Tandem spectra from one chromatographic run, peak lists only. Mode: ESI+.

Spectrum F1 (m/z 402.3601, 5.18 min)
283.2623  100; 402.3584  95; 284.2670  26; 400.3436  8

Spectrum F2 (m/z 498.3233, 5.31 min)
124.0380  100; 498.3230  57; 357.2814  9; 480.3115  8; 125.0388  6; 229.0412  5; 95.0841  4

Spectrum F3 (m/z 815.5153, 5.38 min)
815.5181  100; 729.4048  5; 523.2685  4; 155.0676  4; 287.1469  4; 199.0977  3; 402.3425  3; 375.2382  3; 345.2346  3; 812.5635  3; 178.1198  3; 331.1935  3; 795.5445  3; 551.2820  3

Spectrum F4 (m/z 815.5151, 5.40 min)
815.5133  100; 729.4039  4; 155.0648  3; 247.1128  3; 199.0928  3; 811.5678  3; 229.1929  2; 216.0993  2; 419.2225  2; 331.1799  2; 730.4006  2; 271.1515  2; 340.1881  2; 479.2533  2

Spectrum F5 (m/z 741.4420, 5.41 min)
741.4390  100; 683.4401  13; 655.3319  6; 141.0166  5; 684.4342  4; 301.1286  3; 185.0430  3; 669.3318  3; 230.1083  3; 169.0494  3; 255.0972  3; 390.1795  2; 451.2008  2; 317.1231  2

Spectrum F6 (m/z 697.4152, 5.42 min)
697.4130  100; 639.4093  12; 611.3018  4; 640.4086  3; 141.0152  2; 273.0956  2; 271.1523  2; 345.1534  2; 360.7294  2; 612.3260  1; 378.1426  1; 248.2172  1; 325.1985  1; 185.0426  1

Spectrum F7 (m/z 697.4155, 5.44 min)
697.4122  100; 639.4088  7; 640.3989  4; 611.3057  2; 553.3142  2; 133.1025  2; 155.0751  2; 185.0424  1; 449.1859  1; 257.0989  1; 639.4809  1; 433.2048  1; 117.0886  1; 375.2035  1

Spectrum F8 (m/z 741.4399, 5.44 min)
741.4413  100; 683.4327  13; 287.1485  4; 684.4442  3; 149.9928  3; 477.2296  3; 202.0731  3; 655.3549  3; 220.1299  2; 611.3486  2; 343.8167  2; 252.1945  2; 413.0945  2; 290.1157  2

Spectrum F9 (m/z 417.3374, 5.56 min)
137.0595  100; 217.1221  50; 415.3224  39; 297.2779  38; 207.1010  33; 189.0945  18; 162.1432  18; 124.0813  16; 263.1670  16; 413.3022  16; 83.0840  14; 209.0836  14; 399.3291  13; 138.0631  13

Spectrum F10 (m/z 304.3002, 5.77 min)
304.3006  100; 80.0480  25; 155.0756  3; 81.0530  2; 302.2964  2; 136.9321  2

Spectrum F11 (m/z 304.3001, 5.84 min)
304.3007  100; 80.0474  25; 81.0535  3; 107.0821  3; 266.0989  3; 246.0976  3; 136.9798  3; 264.8433  3; 257.9724  2; 91.0524  2; 302.2885  2; 118.0645  2; 259.2044  1

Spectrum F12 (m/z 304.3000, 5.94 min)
304.3010  100; 80.0487  14; 80.0682  7; 259.1158  4; 241.0877  3; 95.0807  3

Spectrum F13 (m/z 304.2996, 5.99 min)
304.3031  100; 80.0520  15; 81.0524  8; 100.0152  6; 121.1043  5; 181.0114  4; 243.1324  4; 280.9829  4; 121.0849  4; 203.8772  4; 135.1100  4; 231.0576  4; 115.9574  3; 302.2754  3

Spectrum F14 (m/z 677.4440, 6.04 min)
677.4435  100; 619.4442  16; 348.2908  13; 674.4940  6; 349.2970  5; 103.0363  4; 195.1439  4; 350.2972  4; 620.4327  3; 306.2568  2; 229.0475  2; 621.4401  2; 179.1022  2; 317.1687  2

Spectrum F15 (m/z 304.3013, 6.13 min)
304.3018  100; 80.0480  20; 164.9953  8; 87.0689  6; 218.8671  6; 238.2220  5; 130.0765  4; 149.1291  4; 217.8876  3; 289.2550  3

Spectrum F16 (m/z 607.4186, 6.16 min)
165.0905  100; 431.3934  21; 166.0906  17; 105.0693  6; 604.4215  6; 432.3928  6; 139.1526  4; 363.2249  4

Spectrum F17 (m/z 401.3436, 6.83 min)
137.0585  100; 177.0913  69; 163.0752  22; 191.1047  19; 178.0961  9; 138.0577  9; 166.0904  9; 125.1347  8; 151.0695  7; 179.1089  6; 81.0678  6; 399.3125  6; 83.0848  6; 319.2652  5

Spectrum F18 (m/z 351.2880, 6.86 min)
351.2878  100; 349.2681  11; 209.1027  11; 172.9865  10; 88.0714  8; 191.0231  8; 238.1243  8; 110.0653  8; 116.9706  8; 329.1926  7; 349.3393  6; 346.1886  5

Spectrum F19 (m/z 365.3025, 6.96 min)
365.3018  100; 363.2843  65; 363.2588  21; 363.3454  12; 263.1234  9; 89.0609  8; 181.0448  8; 265.1055  8; 330.1780  8; 363.7096  8

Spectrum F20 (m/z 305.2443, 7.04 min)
305.2471  100; 80.0475  9; 191.1775  7; 253.1140  6; 274.2503  6; 287.1326  6; 283.1549  6; 303.2350  6; 303.1274  5; 81.0673  5; 179.0982  5; 236.1663  5; 199.1618  4; 169.1219  4

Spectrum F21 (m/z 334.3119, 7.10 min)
334.3125  100; 332.2929  10; 150.1379  9; 256.8723  8; 278.8350  7; 124.0730  6; 146.1167  5; 261.2198  4; 81.0707  4; 143.0948  4; 168.1335  3; 179.0688  3; 193.0335  2

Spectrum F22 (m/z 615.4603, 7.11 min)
615.4624  100; 613.4447  71; 612.4261  11; 337.2440  9; 597.4578  8; 335.2212  6; 336.1803  6; 540.3777  6; 277.1477  5; 354.1894  5; 135.0757  5; 245.2018  5; 186.1114  4; 359.2426  4

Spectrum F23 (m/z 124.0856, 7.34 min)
124.0857  100; 107.0575  6

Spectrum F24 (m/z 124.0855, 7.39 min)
124.0865  100; 97.0073  10; 107.0605  9

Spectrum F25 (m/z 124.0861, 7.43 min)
124.0870  100; 83.0579  9

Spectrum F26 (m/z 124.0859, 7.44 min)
124.0861  100; 123.0790  9; 123.9615  7; 124.0328  4

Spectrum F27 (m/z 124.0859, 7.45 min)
124.0855  100; 83.0584  15

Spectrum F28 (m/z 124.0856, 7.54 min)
124.0838  100; 124.0369  14; 123.0889  10; 124.1233  3; 123.0722  2

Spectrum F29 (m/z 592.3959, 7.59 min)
151.0745  100; 416.3638  88; 150.0669  23; 301.1536  22; 417.3639  21; 152.0787  15; 191.1041  14; 302.1578  8; 316.2046  7; 123.0783  6; 273.1538  5; 217.0870  4

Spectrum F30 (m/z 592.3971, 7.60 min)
416.3646  100; 151.0748  81; 301.1567  21; 417.3699  19; 191.1041  16; 152.0798  14; 316.2000  14; 150.0664  11; 589.4438  10; 302.1577  9; 418.3729  6; 273.1449  5; 123.0784  5; 175.0763  5

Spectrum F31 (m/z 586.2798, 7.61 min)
301.1543  100; 299.1384  49; 288.1478  23; 302.1563  14; 151.0724  13; 211.0869  13; 227.1131  13; 273.1633  12; 286.1268  11; 586.2781  10; 300.1393  10; 273.1245  9; 271.1075  8; 225.0995  8

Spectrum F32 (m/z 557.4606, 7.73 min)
557.4607  100; 145.0988  25; 105.0713  24; 95.0875  20; 106.0722  18; 91.0518  17; 131.0782  16; 279.2332  16; 133.0978  16; 539.4465  15; 151.1521  13; 79.0542  13; 132.0853  12; 442.3490  12

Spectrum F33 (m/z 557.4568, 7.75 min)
557.4581  100; 133.0995  16; 105.0711  16; 147.1176  14; 161.1321  10; 145.1004  9; 265.2089  9; 217.1953  9; 109.1033  8; 539.4372  8; 124.0924  7; 139.1116  7; 303.2380  7; 361.3060  7

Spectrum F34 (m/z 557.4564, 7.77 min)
557.4579  100; 119.0876  14; 95.0844  11; 231.2085  9; 128.0593  9; 179.1429  8; 147.1176  8; 437.3401  8; 139.1150  8; 540.4489  8; 379.3433  7; 539.4537  7; 81.0700  7; 215.1803  7

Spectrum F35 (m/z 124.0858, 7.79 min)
124.0857  100; 83.0584  12

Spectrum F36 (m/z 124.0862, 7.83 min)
124.0855  100

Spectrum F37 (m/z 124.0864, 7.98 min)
124.0849  100; 123.0934  13; 124.0469  7

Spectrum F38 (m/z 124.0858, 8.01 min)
124.0865  100; 81.0316  7; 97.0382  7; 82.9362  5; 84.0446  5

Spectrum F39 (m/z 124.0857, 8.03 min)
124.0851  100; 83.0598  5

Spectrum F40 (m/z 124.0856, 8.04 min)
124.0846  100; 83.0593  6

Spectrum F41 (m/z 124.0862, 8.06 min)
124.0839  100; 83.0590  11

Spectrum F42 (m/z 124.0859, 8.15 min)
124.0859  100; 83.0615  21

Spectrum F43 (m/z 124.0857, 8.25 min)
124.0855  100; 83.0597  8; 108.0409  6

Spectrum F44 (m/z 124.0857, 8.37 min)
124.0846  100; 81.0361  13; 115.9645  10; 83.0591  5

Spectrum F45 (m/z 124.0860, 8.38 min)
124.0856  100; 83.0596  21; 84.0437  8; 82.9730  6

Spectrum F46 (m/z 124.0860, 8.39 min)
124.0857  100; 123.0919  10

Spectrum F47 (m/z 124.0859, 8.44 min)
124.0855  100; 83.0600  3; 84.0482  3

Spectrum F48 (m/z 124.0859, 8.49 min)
124.0848  100; 84.0419  3

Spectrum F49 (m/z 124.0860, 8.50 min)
124.0860  100; 124.0369  14; 123.0922  11; 123.0692  4

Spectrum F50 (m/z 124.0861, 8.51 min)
124.0866  100; 123.0897  12; 123.9642  7; 124.0333  5

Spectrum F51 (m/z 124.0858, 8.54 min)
124.0859  100; 83.0615  7; 107.0371  4; 84.0838  3

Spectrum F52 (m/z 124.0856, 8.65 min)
124.0872  100; 83.0556  5

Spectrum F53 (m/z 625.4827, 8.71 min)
625.4810  100; 623.4796  10; 264.2690  5; 297.2117  4; 289.1783  4; 297.0674  4; 316.1576  4; 463.3727  4; 373.2689  4; 464.4243  4; 142.0293  3; 275.1530  3; 363.2968  3; 238.1844  3

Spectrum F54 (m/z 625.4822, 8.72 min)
625.4800  100; 623.4702  5; 587.5046  2; 261.1455  2; 623.5300  1; 137.0703  1; 247.1111  1; 622.0303  1; 139.1173  1; 209.1163  1; 318.2495  1; 346.2415  1; 236.1375  1; 371.0453  1

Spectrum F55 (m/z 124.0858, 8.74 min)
124.0845  100; 83.0560  8; 84.0433  5; 107.0674  4

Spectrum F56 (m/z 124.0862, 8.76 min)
124.0855  100; 83.0580  2

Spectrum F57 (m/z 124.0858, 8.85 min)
124.0861  100; 123.0950  12; 124.0417  5; 123.9605  4

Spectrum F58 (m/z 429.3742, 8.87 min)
429.3780  100; 165.0914  93; 135.0797  24; 166.0946  19; 177.0892  17; 345.2793  17; 161.0568  16; 191.1019  15; 95.0847  14; 233.1534  14; 163.1196  13; 261.1813  13; 201.1271  12; 204.1145  12

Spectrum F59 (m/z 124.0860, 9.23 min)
124.0870  100; 83.0592  9; 84.0139  5; 85.0369  4; 122.1592  2

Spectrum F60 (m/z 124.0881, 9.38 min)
124.0876  100; 83.0637  11

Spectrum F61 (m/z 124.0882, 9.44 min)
124.0877  100; 107.0591  4; 83.0614  4; 82.0686  3; 84.0630  3; 115.0275  2

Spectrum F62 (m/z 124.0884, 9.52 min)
124.0889  100; 83.0631  4; 114.0683  3

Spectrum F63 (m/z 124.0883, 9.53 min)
124.0880  100; 83.0575  8

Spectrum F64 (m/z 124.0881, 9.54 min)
124.0881  100; 83.0589  3; 107.0620  3; 84.0434  2; 82.0626  2

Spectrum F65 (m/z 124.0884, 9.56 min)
124.0872  100; 83.0513  2

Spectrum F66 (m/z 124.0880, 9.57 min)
124.0886  100; 107.0653  6; 109.0670  3; 84.0448  3

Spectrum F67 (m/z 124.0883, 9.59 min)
124.0875  100; 83.0575  3; 107.0623  2; 97.0050  1

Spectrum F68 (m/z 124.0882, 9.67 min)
124.0885  100; 107.0619  6; 83.0591  5

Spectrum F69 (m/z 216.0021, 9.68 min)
173.9886  100; 87.9774  26; 214.1066  12; 191.9805  10; 174.1071  6; 171.9616  6

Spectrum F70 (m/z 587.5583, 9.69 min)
587.5588  100; 543.3530  2; 106.0700  1; 311.2914  1; 426.2268  1; 585.7139  1; 119.0812  1; 323.1215  1; 251.0964  1; 298.3056  1; 299.3165  1; 305.9701  1; 339.1323  1; 115.9634  1

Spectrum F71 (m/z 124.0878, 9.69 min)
124.0882  100; 83.0605  15; 107.0670  6

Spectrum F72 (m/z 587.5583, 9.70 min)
587.5579  100; 333.2608  1; 112.0850  1; 283.2741  1; 357.0746  1; 306.2489  1; 311.2994  1; 446.5367  1; 461.2054  1; 385.1882  1; 475.4575  1; 563.9865  1; 198.0333  1; 299.2215  1

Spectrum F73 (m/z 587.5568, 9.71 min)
587.5599  100; 323.3097  3; 344.3361  3; 369.1739  3; 193.0838  3; 312.3015  3; 585.5073  3; 255.0137  3; 163.0942  2; 228.0852  2; 269.1457  2; 359.0043  2; 584.5406  2; 398.9175  2

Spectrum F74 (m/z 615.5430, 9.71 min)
615.5461  100; 484.4225  5; 224.2113  4; 555.2842  4; 181.0208  4; 276.9672  4; 160.0443  4; 306.2267  4; 327.1582  3; 333.2840  3; 221.1136  3; 264.0130  3; 285.0750  3; 612.5569  3

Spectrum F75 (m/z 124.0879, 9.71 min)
124.0890  100; 83.0637  6

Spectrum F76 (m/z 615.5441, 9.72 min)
615.5426  100; 221.1592  3; 292.2671  3; 181.0834  3; 210.9682  2; 311.3405  2; 557.5531  2; 371.1212  2; 305.2523  2; 390.2014  2; 613.6067  2; 556.5038  2; 214.0922  2; 301.3054  2

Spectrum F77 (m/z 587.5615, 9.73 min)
587.5615  100; 311.3039  7; 585.4488  5; 99.0452  5; 163.0742  4; 585.3170  3; 223.2066  3; 559.2667  3; 585.5017  3; 312.2998  2; 584.5408  2; 583.2009  1

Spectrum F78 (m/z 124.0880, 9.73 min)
124.0880  100; 83.0591  5

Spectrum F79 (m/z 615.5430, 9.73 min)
615.5428  100; 333.2846  3; 334.2833  1; 448.0082  1; 311.3155  1; 341.7343  1; 613.5335  1; 80.0502  1; 483.2676  1; 356.9680  1; 359.1051  1; 599.4821  1; 119.0909  1; 305.2144  1

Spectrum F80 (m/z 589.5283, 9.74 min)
587.5610  100; 589.5269  73; 333.2775  7

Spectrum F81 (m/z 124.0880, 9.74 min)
124.0880  100; 83.0587  5; 82.0229  5

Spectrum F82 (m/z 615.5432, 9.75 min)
615.5428  100; 267.2797  1; 250.0847  1; 521.2365  1; 305.2585  1; 334.2893  1; 483.2321  1; 149.1399  1; 125.0560  1; 217.0446  1

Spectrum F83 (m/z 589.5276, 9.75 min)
589.5270  100; 587.5590  90; 311.2981  5

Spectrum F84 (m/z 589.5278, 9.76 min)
589.5262  100; 587.5603  58; 311.3004  4; 333.2829  3; 247.2504  3

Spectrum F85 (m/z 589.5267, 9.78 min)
589.5283  100; 587.5590  63

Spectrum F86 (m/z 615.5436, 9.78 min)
615.5427  100; 306.2557  2; 333.2870  2; 612.1707  1; 312.3034  1; 87.0299  1; 612.9106  1; 123.0430  1; 607.7903  1; 334.2794  1; 603.7303  1; 311.3080  1; 613.5620  1

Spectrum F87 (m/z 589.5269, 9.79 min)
589.5281  100; 587.5598  47; 311.3010  9; 333.2815  2

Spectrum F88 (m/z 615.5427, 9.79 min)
615.5436  100; 306.2502  2; 545.1246  2; 445.1909  2; 171.0421  1; 612.5009  1; 275.9163  1; 323.2041  1; 312.2942  1; 475.3513  1; 444.2383  1; 283.3010  1; 515.7078  1; 612.0135  1

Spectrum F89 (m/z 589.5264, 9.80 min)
589.5278  100; 587.5607  37; 311.3025  7; 333.2815  5; 587.4913  3; 587.4610  3; 265.2551  2; 123.1197  2

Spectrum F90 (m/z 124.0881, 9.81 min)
124.0875  100; 83.0587  3

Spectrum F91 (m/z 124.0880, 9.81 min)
124.0875  100; 123.0981  15

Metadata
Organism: Homo sapiens
Acquired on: maXis
Study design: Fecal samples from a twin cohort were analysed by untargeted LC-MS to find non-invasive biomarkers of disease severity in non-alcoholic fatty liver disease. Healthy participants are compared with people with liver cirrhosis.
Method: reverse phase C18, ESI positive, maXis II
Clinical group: healthy
Material: feces
Extract: methanol-water (1:1)
Project: twin study
